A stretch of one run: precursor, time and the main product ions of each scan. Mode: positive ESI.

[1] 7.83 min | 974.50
733.3367:65 733.8358:54 744.3234:22 951.4066:100 952.4072:54 953.8544:28 954.1871:31 967.5286:23 971.5568:26 972.5593:24

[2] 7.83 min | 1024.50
1003.5306:13 1004.5423:6 1005.5450:7 1020.5192:100 1021.5212:60 1022.5165:21

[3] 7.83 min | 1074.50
593.0133:48 740.2969:42 870.3290:36 1054.5988:44 1057.5802:54 1058.4673:100 1059.4709:67 1060.6439:66 1068.5981:38 1072.5996:48

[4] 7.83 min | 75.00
53.0025:7 59.0498:100 60.0461:5 60.0821:7 61.0382:12 69.0431:16 70.0647:12 72.0813:4

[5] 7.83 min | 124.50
58.0655:55 59.0495:22 59.0729:15 65.0392:14 77.0395:11 79.0531:11 91.0548:21 117.0628:15 118.0871:100 119.0894:10

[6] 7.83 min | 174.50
91.0539:17 128.0489:69 135.0441:17 139.0388:25 146.0604:100 147.0596:21 149.0248:39 160.0724:19 162.1131:32 163.0521:31

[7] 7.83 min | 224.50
134.0582:66 135.0632:22 147.0515:30 149.0204:100 155.0666:21 159.0638:26 165.0535:23 205.1579:63 217.1052:24 220.1822:20

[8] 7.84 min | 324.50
205.0764:5 231.0553:18 232.0590:14 245.1078:19 288.1501:28 289.1523:8 294.1244:8 314.1282:100 315.1331:44 316.1345:6

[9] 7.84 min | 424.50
89.0601:23 133.0862:38 177.1124:19 227.0504:18 332.1401:16 384.0818:44 406.0610:33 409.1861:15 415.2583:100 416.2613:33

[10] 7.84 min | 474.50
89.0580:24 133.0854:51 177.1123:30 445.2505:11 453.2117:23 455.2454:11 459.2800:100 460.2836:43 461.2850:13 467.1890:11

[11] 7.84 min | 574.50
167.0277:29 277.0341:33 324.0570:47 390.0138:15 396.0434:100 397.0480:20 398.0451:15 555.0579:57 560.3248:45 565.2935:17

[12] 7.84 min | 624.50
445.2537:45 544.2440:18 574.2975:38 603.7962:100 604.2977:73 604.7996:35 605.2993:19 614.7880:44 615.2876:39 622.7758:27

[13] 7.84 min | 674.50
332.1392:32 354.1219:100 355.1244:19 370.0961:81 445.2486:13 574.2885:16 645.3284:37 646.3326:14 652.8123:15 653.3131:11

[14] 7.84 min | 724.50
242.0760:20 370.0959:30 389.1301:31 445.2505:63 561.1778:25 574.2917:71 575.2950:22 645.3282:100 646.3342:59 708.2453:32

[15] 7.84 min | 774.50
752.3083:100 752.8098:85 753.3104:56 753.8125:54 755.3132:18 763.3007:29 763.8005:17 768.8505:24 769.3514:20 771.2870:16

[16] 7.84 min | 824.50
733.3371:100 733.8334:69 734.3403:38 744.3283:54 744.8289:30 803.3072:39 808.4965:29 808.8331:37 809.3411:35 818.4832:26

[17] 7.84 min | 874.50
733.3342:45 733.8401:44 744.3292:59 744.8244:56 752.3140:100 752.8105:84 753.3228:34 854.5063:39 860.4995:41 864.4753:52

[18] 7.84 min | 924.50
733.3339:15 733.8382:13 744.3245:34 744.8219:30 752.3122:21 752.8149:15 905.4805:100 906.4815:45 907.4898:23 921.5167:12

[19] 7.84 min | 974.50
733.3292:83 733.8298:62 734.3319:34 744.3146:37 951.4021:100 952.4033:51 953.8467:35 954.1818:30 971.5478:44 972.5585:26

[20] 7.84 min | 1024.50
752.3055:5 1003.5259:10 1005.5424:8 1020.5147:100 1021.5110:59 1022.5236:19

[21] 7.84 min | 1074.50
733.3358:56 740.2934:37 744.3347:32 1055.5642:38 1056.6200:42 1057.6135:37 1058.4607:100 1059.4924:47 1060.6621:59 1061.6431:40

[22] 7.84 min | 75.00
51.0222:6 53.0003:12 53.0393:4 59.0480:100 60.0768:5 61.0376:22 67.0467:5 69.0429:8 70.0604:8 73.0644:6

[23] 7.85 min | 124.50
58.0641:56 59.0484:29 59.0717:24 65.0380:20 70.0656:15 77.0376:29 79.0538:13 91.0533:46 117.0581:18 118.0856:100

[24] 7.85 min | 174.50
91.0516:16 117.0588:18 118.0623:16 128.0484:77 135.0432:16 139.0373:15 146.0587:100 147.0587:25 149.0219:32 162.1108:26

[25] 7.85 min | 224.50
134.0581:30 149.0213:43 159.0638:20 181.0865:17 188.0672:18 205.1578:100 207.1779:17 217.1062:27 219.1726:22 220.1793:31

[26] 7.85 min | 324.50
231.0579:15 232.0609:7 245.1101:14 288.1519:22 289.1551:5 294.1260:6 314.1310:100 315.1351:47 316.1378:5

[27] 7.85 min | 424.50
89.0610:20 133.0870:36 149.0298:18 177.1133:15 227.0494:17 332.1412:24 384.0833:40 406.0650:24 415.2586:100 416.2614:25

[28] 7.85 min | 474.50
89.0583:23 133.0852:45 177.1116:27 221.1388:8 445.2520:8 453.2121:16 455.2458:10 459.2812:100 460.2854:40 461.2840:12

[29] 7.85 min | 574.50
167.0282:39 277.0377:28 324.0594:56 354.1286:25 396.0455:100 543.3008:38 555.0556:68 560.3284:71 561.3307:22 565.2841:40

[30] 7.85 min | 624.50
431.1552:16 445.2554:38 574.2989:48 575.2994:19 603.7961:100 604.2972:88 604.8000:33 614.7863:40 615.2836:43 622.7749:28

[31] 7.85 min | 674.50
332.1420:15 354.1233:100 355.1263:20 370.0978:77 445.2543:12 574.2954:19 645.3323:35 646.3370:13 652.8093:14 666.3979:12

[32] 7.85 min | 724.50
370.0992:23 389.1335:34 445.2549:67 561.1843:27 574.2982:70 575.3018:22 632.3087:21 645.3341:100 646.3404:99 708.2531:33

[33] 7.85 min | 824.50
645.3268:17 733.3326:17 733.8298:14 744.3246:12 808.8365:100 809.3384:87 809.8427:45 810.3407:16 819.8259:23 820.3274:17

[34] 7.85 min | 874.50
744.3261:99 744.8226:70 752.3120:100 752.8161:76 753.3206:43 763.3042:53 860.4860:46 861.4722:44 864.4630:65 865.4843:51

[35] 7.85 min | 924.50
733.3325:11 744.3228:27 744.8249:23 752.3074:23 752.8096:15 905.4917:100 906.4873:45 907.4924:16 908.4954:15 921.4830:13

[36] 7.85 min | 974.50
733.3404:100 733.8402:87 734.3416:44 744.3268:48 744.8281:29 752.3185:28 951.4136:60 952.4348:30 954.1902:27 971.5535:32

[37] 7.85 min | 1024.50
733.3422:5 752.8115:4 808.8401:7 809.3374:4 1003.5330:9 1004.5628:7 1005.5560:8 1020.5192:100 1021.5201:52 1022.5250:21

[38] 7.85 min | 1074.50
733.3311:54 744.3214:43 744.8214:37 752.3058:35 1058.4834:100 1060.4869:53 1060.6783:74 1061.6467:62 1062.6730:34 1072.5953:38

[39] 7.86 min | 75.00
53.0014:10 53.0368:8 55.0524:5 57.0323:12 59.0487:100 60.0525:7 61.0334:15 69.0431:9 70.0650:6

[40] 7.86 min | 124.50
58.0637:66 59.0482:20 59.0714:19 65.0368:26 77.0369:38 91.0527:37 117.0554:17 118.0632:22 118.0857:100 121.0262:19

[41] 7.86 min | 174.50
91.0542:14 128.0477:76 133.0629:15 135.0418:15 146.0594:100 147.0615:14 149.0231:36 162.1121:30 170.0965:15 171.0986:21

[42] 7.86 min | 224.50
91.0516:37 125.0592:35 134.0578:65 149.0223:99 152.0674:25 159.0633:38 188.0729:24 205.1562:100 219.1831:24 220.1827:41

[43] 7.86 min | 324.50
231.0565:15 232.0606:13 245.1095:15 288.1522:22 289.1563:6 294.1241:5 314.1306:100 315.1348:40 316.1376:12

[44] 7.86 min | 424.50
89.0582:21 133.0842:38 177.1092:17 227.0464:16 332.1388:23 384.0761:48 406.0573:33 409.1839:24 415.2540:100 416.2563:22

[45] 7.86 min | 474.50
89.0606:19 133.0868:46 177.1136:27 221.1411:10 445.2544:14 453.2120:17 455.2474:12 459.2824:100 460.2867:38 461.2894:9

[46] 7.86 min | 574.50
167.0292:35 277.0399:27 324.0627:50 396.0461:100 397.0493:22 543.3062:37 555.0575:66 560.3304:80 561.3326:25 565.2875:26

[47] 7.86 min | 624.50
445.2535:39 574.2955:46 603.7952:100 604.2960:96 604.7971:44 605.3028:19 610.1848:18 614.7856:42 615.2852:44 622.7717:29

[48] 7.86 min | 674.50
332.1436:58 333.1448:15 354.1228:100 355.1270:26 370.0981:91 445.2498:18 574.2919:19 645.3356:49 646.3353:22 652.8138:22

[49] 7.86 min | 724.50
242.0800:20 370.0992:25 389.1347:29 445.2556:63 561.1849:26 574.2995:67 575.3020:22 645.3354:100 646.3421:55 708.2532:30

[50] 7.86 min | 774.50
752.3159:100 752.8156:86 753.3177:57 753.8192:27 755.3201:16 763.3063:24 763.8089:19 768.8575:23 769.3601:22 771.2954:15

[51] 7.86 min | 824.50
645.3363:14 758.4218:9 759.8519:10 808.8401:63 809.3399:64 809.8466:100 810.3464:42 819.8325:22 820.3323:18 820.8323:9

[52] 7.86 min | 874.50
744.3257:59 744.8253:57 752.3094:100 752.8061:73 753.3111:42 763.3056:36 857.7815:43 858.2900:36 864.4669:36 865.4673:36

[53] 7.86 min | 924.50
733.3362:13 744.3270:24 744.8272:19 752.3118:13 752.8138:14 808.8324:15 905.4852:100 906.4841:57 907.5125:35 908.5095:18

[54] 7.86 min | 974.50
733.3376:100 733.8375:77 734.3379:36 744.3248:33 744.8307:27 752.3050:27 752.8021:20 951.4150:50 952.4099:32 971.5637:26

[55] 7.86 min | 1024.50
733.3333:4 808.8334:11 809.3331:6 809.8322:4 1003.5272:10 1004.5512:6 1005.5554:9 1020.5163:100 1021.5184:51 1022.5202:23

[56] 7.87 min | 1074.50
744.3263:29 752.3102:52 808.8385:100 809.3351:60 809.8512:33 1056.6003:41 1058.4679:47 1059.4818:49 1060.6475:55 1061.6487:34

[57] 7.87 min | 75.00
51.0226:6 53.0385:6 56.0518:6 59.0478:100 60.0486:8 61.0373:12 69.0434:16 72.0782:4

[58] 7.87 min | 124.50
58.0640:64 59.0478:13 59.0716:22 65.0381:18 73.0630:11 77.0370:19 91.0529:29 117.0566:12 118.0839:100 121.0279:16

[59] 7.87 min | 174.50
77.0396:18 118.0670:27 128.0492:86 135.0435:17 136.0571:21 146.0593:100 147.0589:16 149.0224:19 162.1129:18 163.0411:18

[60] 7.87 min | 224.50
125.0617:27 129.0712:24 134.0613:61 149.0255:78 159.0662:28 205.1588:100 206.1594:26 209.0962:21 219.1707:26 220.1815:33

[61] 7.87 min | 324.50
231.0562:17 232.0590:8 245.1097:13 288.1516:20 289.1554:6 294.1240:5 314.1300:100 315.1344:42 316.1375:5

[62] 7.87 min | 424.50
89.0578:21 133.0842:37 227.0446:17 384.0767:46 385.0775:19 406.0638:54 407.0751:18 409.1851:19 415.2523:100 421.1572:20

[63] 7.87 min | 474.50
89.0600:22 133.0866:47 177.1125:25 422.0355:9 445.2559:11 453.2114:19 455.2480:12 459.2810:100 460.2843:43 461.2873:14

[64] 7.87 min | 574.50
167.0269:30 277.0313:24 324.0578:45 396.0422:90 397.0443:22 543.2996:51 555.0511:51 560.3278:100 561.3209:34 565.2779:54

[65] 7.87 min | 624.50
445.2493:44 574.2968:46 603.7899:100 604.2908:90 604.7939:42 605.2998:20 610.1782:18 614.7812:42 615.2855:50 622.7676:29

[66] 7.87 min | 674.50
332.1420:49 354.1240:100 355.1227:23 370.0961:84 445.2504:18 574.2943:23 645.3345:60 646.3364:17 652.8159:15 666.3815:19

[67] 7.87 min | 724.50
242.0782:17 370.0970:27 389.1314:26 445.2531:63 561.1790:25 574.2954:61 575.2983:20 645.3322:100 646.3400:41 708.2485:27

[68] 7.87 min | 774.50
752.3115:87 752.8119:100 753.3132:45 753.8143:28 755.3188:12 763.3002:17 763.8053:15 768.8516:18 769.3532:21 771.2893:11

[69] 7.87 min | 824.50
645.3341:15 758.4203:11 759.8483:12 808.8353:48 809.3339:100 809.8348:80 810.3373:19 819.8278:24 820.3259:51 820.8263:16

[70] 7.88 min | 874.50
744.8197:55 752.3033:100 752.8073:65 850.7805:61 857.7684:98 858.2795:62 858.7833:83 859.2906:49 864.4642:71 869.2866:58

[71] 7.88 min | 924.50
752.3128:20 808.8343:37 819.8250:18 820.3242:18 827.8152:21 905.4804:100 906.4875:57 907.4737:25 908.5020:18 914.1832:21

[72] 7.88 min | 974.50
733.3337:100 733.8302:84 734.3361:44 744.3258:41 951.4001:93 952.4103:48 953.8472:36 954.1851:36 967.5245:32 971.5514:57

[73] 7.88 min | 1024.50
733.3327:6 808.8400:18 809.3372:14 809.8257:8 1003.5347:11 1004.5608:7 1005.5269:7 1020.5150:100 1021.5183:57 1022.5204:24

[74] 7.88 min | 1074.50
752.2997:23 808.8341:67 809.3330:100 809.8339:50 819.8224:25 820.3237:32 827.8076:38 828.3091:34 1056.5980:23 1058.4729:28

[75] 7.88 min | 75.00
53.0020:19 55.0520:11 56.0499:7 59.0487:100 60.0437:10 61.0364:24 65.0394:9 69.0427:13 70.0621:14 72.0785:6

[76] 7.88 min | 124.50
58.0635:49 59.0474:22 59.0710:15 65.0364:23 73.0639:11 77.0365:21 91.0517:26 101.0380:13 118.0861:100 121.0292:8

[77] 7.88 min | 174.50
91.0560:28 115.0540:21 117.0597:25 128.0505:71 136.0642:24 146.0623:100 149.0242:35 157.1002:28 162.1136:37 163.0420:39

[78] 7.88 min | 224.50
91.0540:33 125.0585:62 134.0595:59 148.0678:34 149.0231:100 159.0647:39 188.0710:29 205.1595:93 214.1451:31 220.1834:34

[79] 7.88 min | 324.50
231.0553:16 232.0592:9 245.1083:13 288.1505:19 289.1524:5 294.1244:5 314.1283:100 315.1334:38 316.1343:5

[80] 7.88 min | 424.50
89.0604:20 133.0866:39 177.1120:27 227.0481:37 332.1396:32 384.0806:67 406.0623:64 409.1863:29 415.2592:100 416.2592:29

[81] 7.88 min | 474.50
89.0599:25 133.0864:49 177.1128:29 221.1399:9 445.2520:9 453.2143:16 455.2441:11 459.2815:100 460.2854:42 461.2853:12

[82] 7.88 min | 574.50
167.0269:19 324.0587:31 396.0416:58 543.3035:46 544.3038:15 555.0491:31 560.3250:100 561.3259:35 565.2840:51 566.2847:18

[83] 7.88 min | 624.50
284.0883:14 445.2506:35 562.2440:14 574.2937:39 603.7902:100 604.2909:90 604.7913:38 614.7799:36 615.2809:38 622.7675:26

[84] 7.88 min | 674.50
332.1411:73 354.1248:100 355.1241:20 370.0982:69 445.2549:21 574.2895:30 645.3326:78 646.3325:27 652.8072:18 666.3802:21

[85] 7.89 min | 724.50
242.0798:18 370.0985:22 389.1316:27 445.2528:61 561.1828:19 574.2946:63 575.2979:18 645.3317:100 646.3352:44 708.2519:28

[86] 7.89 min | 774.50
752.3096:100 752.8104:85 753.3119:57 753.8159:33 755.3137:15 763.3025:25 763.8026:18 768.8520:29 769.3508:23 771.2897:13

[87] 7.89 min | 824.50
645.3328:18 759.8461:14 760.3489:12 808.8323:51 809.3347:100 809.8368:82 810.3377:19 819.8276:33 820.3293:26 820.8279:15

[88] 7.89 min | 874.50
744.3225:35 752.3159:77 752.8163:55 808.8339:34 850.7987:42 857.7830:100 858.2848:96 858.7850:57 865.7724:41 866.2707:36

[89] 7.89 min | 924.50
744.3262:29 808.8420:94 809.3311:99 809.8405:28 819.8267:45 820.3301:36 827.8116:37 828.3248:28 905.4838:100 906.4826:48

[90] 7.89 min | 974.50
733.3367:54 733.8352:46 951.4137:100 952.3997:58 953.8415:50 959.5464:25 961.5152:33 967.5258:31 971.5576:52 972.5509:41

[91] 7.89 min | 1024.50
733.3287:12 744.3289:9 752.3066:10 808.8371:22 809.3376:24 809.8355:11 1003.5426:9 1020.5112:100 1021.5165:57 1022.5132:25

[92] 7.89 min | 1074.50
808.8353:100 809.3380:84 809.8391:44 810.3497:19 819.8212:33 820.3298:26 827.8121:41 828.3136:27 1058.4839:23 1060.6453:30

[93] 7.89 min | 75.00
53.0009:17 53.0360:9 55.0523:4 56.0496:4 59.0480:100 60.0461:12 61.0360:11 65.0393:4 69.0407:9

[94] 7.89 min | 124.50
58.0658:55 59.0506:16 59.0725:18 65.0392:18 70.0659:12 77.0391:25 91.0545:28 117.0611:12 118.0874:100 121.0292:14

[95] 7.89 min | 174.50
91.0547:20 118.0661:20 128.0496:54 133.0632:16 135.0436:22 146.0605:100 147.0587:28 149.0230:25 158.0900:18 162.1122:33

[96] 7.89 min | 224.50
93.0675:38 125.0568:28 134.0593:27 149.0226:71 152.0694:33 159.0623:24 165.0571:25 177.1275:29 205.1555:100 214.1443:27

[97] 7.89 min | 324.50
231.0569:17 232.0598:7 245.1089:14 288.1513:19 289.1552:6 294.1237:6 314.1295:100 315.1336:42 316.1385:7

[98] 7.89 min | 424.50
133.0870:43 149.0337:26 177.1138:21 227.0514:22 332.1422:28 384.0822:72 406.0625:68 409.1855:35 415.2570:100 416.2608:20

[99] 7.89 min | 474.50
89.0588:22 133.0856:48 177.1127:28 221.1387:10 445.2479:9 453.2101:14 455.2401:8 459.2814:100 460.2857:39 461.2872:10

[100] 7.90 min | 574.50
324.0580:18 396.0419:41 543.3030:69 544.3061:25 555.0490:24 560.3260:100 561.3271:36 562.3270:11 565.2814:51 566.2877:17

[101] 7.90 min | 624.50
445.2550:39 574.2966:41 603.7933:100 604.2964:92 604.7996:36 605.3257:26 610.3406:19 614.7856:38 615.2892:39 622.7721:26

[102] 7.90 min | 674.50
354.1240:100 355.1258:23 370.0972:81 445.2538:27 574.2974:32 645.3333:71 646.3337:27 652.3262:23 652.8113:21 653.3157:18

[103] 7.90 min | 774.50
752.3121:39 752.8157:100 753.3167:41 753.8159:11 755.3207:6 763.3035:10 763.8073:8 768.8528:12 769.3548:10 771.2888:6

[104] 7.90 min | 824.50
645.3321:14 758.4176:9 760.3491:9 808.8345:41 809.3352:100 809.8358:79 810.3375:57 819.8262:25 820.3289:50 820.8263:17

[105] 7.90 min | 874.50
752.3193:51 752.8199:39 857.7877:100 858.2857:64 858.7871:48 865.3084:31 865.7915:33 866.2819:33 868.7730:30 869.2834:33

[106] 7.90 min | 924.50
808.8336:86 809.3387:58 819.8345:38 820.3210:32 827.8157:28 828.3172:32 905.4938:100 906.4822:64 908.5184:30 921.5402:25

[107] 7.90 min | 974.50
733.3337:65 733.8356:62 951.4031:100 952.3984:56 953.8468:38 954.1943:43 959.5353:44 967.5273:31 971.5573:58 972.5513:37

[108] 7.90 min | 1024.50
733.3279:8 744.3210:8 808.8336:24 809.3333:21 809.8342:10 1003.5190:10 1005.5234:11 1020.5090:100 1021.5204:57 1022.5121:18

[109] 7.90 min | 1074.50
808.8392:100 809.3366:89 809.8400:40 810.3411:19 819.8288:37 820.3281:27 827.8224:32 828.3199:26 828.8115:18 1061.6555:18

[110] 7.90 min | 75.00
53.0022:14 53.0395:6 55.0562:6 59.0495:100 60.0453:13 60.0805:6 61.0375:15 69.0462:19

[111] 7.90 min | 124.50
58.0659:61 59.0516:18 59.0736:25 65.0388:20 72.0816:13 73.0645:12 77.0392:13 91.0545:22 118.0870:100 119.0868:13

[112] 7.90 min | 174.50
120.0828:19 128.0494:63 135.0430:26 139.0364:22 146.0606:100 147.0616:23 149.0237:32 160.0796:19 162.1145:29 163.0402:24

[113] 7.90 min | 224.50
125.0591:49 129.0669:24 134.0592:58 145.0988:29 149.0230:100 152.0711:47 159.0646:41 205.1590:78 219.1768:46 220.1800:30

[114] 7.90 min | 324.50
231.0581:15 232.0616:8 245.1106:12 288.1533:17 289.1555:5 294.1258:5 314.1318:100 315.1364:38

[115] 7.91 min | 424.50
133.0849:42 149.0300:26 227.0453:34 332.1397:23 384.0757:88 385.0850:23 406.0616:54 409.1823:31 415.2498:100 416.2487:29

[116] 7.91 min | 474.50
89.0590:22 133.0864:46 177.1140:25 221.1386:10 453.2091:11 455.2514:8 459.2816:100 460.2862:38 461.2907:8 466.0288:9

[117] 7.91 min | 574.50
133.0871:13 396.0460:25 543.3037:73 544.3105:24 555.0540:16 560.3300:100 561.3353:36 562.3322:13 565.2866:57 566.2903:19

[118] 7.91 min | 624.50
445.2531:32 574.2951:40 603.7972:100 604.2991:82 604.7997:29 605.3350:29 610.3489:20 614.7875:44 615.2892:46 622.7722:33

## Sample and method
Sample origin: Homo sapiens
Instrument: TripleTOF 5600+
Material: serum
Clinical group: NASH with hepatocellular carcinoma
Method: SWATH positive mode
Title: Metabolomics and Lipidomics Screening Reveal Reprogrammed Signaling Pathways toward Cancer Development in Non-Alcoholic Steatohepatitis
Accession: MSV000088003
